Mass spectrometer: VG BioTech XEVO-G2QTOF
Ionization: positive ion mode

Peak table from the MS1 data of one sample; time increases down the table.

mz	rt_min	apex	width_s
317.109	10.08	1.8e2	2
91.506	10.08	1.7e2	2
110.017	10.09	1.7e2	1
158.958	10.09	1.4e2	8
281.241	10.09	1.2e2	3
94.042	10.10	1.7e2	2
427.064	10.10	1.3e2	1
279.156	10.10	3.6e2	3
163.038	10.10	3.0e2	7
141.983	10.10	2.7e2	11
205.083	10.10	1.8e2	3
99.511	10.10	1.4e2	4
101.072	10.10	1.3e2	3
190.959	10.10	2.1e2	7
648.208	10.10	1.6e2	4
279.168	10.10	1.6e2	2
160.097	10.10	1.4e2	2
156.988	10.11	2.1e2	1
255.229	10.11	1.9e2	2
945.350	10.11	1.6e2	1
91.500	10.11	1.8e2	5
112.519	10.11	3.4e2	2
176.089	10.11	2.1e2	5
267.265	10.11	1.2e2	2
91.007	10.12	1.4e2	3
150.026	10.12	1.2e2	1
131.529	10.12	2.1e2	2
284.911	10.12	2.0e2	3
109.520	10.12	1.2e2	4
153.127	10.12	1.2e2	2
92.504	10.12	1.2e2	2
140.997	10.13	2.5e2	2
94.044	10.13	2.2e2	1
381.081	10.13	1.6e2	3
85.076	10.13	1.6e2	3
151.036	10.13	1.2e2	3
130.008	10.14	1.2e2	4
163.036	10.15	2.8e2	5
156.989	10.15	2.1e2	10
703.232	10.15	1.3e2	1
279.159	10.15	1.2e2	1
283.262	10.15	4.5e2	5
148.060	10.15	2.3e2	2
106.085	10.15	1.8e2	1
255.234	10.15	1.5e2	2
165.984	10.15	1.3e2	3
251.139	10.16	3.3e2	8
182.962	10.16	1.4e2	2
99.513	10.16	1.2e2	5
279.229	10.17	2.5e2	4
195.994	10.17	1.7e2	1
225.194	10.17	1.6e2	3
284.920	10.17	1.4e2	1
101.071	10.18	1.4e2	8
157.999	10.18	1.3e2	2
186.983	10.18	4.0e2	6
140.994	10.18	2.9e2	5
226.177	10.18	1.5e2	2
648.208	10.19	2.2e2	5
85.078	10.19	1.9e2	4
158.962	10.19	1.3e2	2
121.065	10.19	2.1e2	3
151.034	10.19	2.0e2	1
355.097	10.19	1.6e2	4
284.907	10.19	1.6e2	4
94.047	10.19	1.2e2	2
113.017	10.22	3.3e2	6
148.061	10.22	2.4e2	4
163.040	10.23	2.6e2	4
91.503	10.23	2.4e2	8
176.096	10.23	1.3e2	2
109.522	10.23	1.3e2	5
140.998	10.23	1.7e2	3
110.020	10.23	1.6e2	5
153.128	10.23	1.4e2	3
158.984	10.24	1.2e2	5
130.050	10.25	2.1e2	1
223.986	10.25	3.7e2	1
128.105	10.25	1.4e2	3
153.959	10.25	1.2e2	2
158.118	10.26	1.5e2	1
195.993	10.26	1.2e2	3
140.993	10.26	2.6e2	1
223.982	10.26	2.6e2	3
156.993	10.26	2.3e2	1
90.511	10.26	1.7e2	6
227.198	10.26	1.3e2	3
225.172	10.26	1.2e2	2
112.520	10.28	2.8e2	5
186.980	10.28	3.4e2	3
148.058	10.28	1.7e2	2
94.045	10.28	1.4e2	1
187.984	10.28	1.2e2	2
140.995	10.29	2.6e2	3
256.917	10.29	1.2e2	3
121.066	10.30	1.7e2	3
132.530	10.30	1.5e2	2
355.099	10.30	1.2e2	3
147.929	10.30	1.8e2	4
121.061	10.30	1.4e2	3
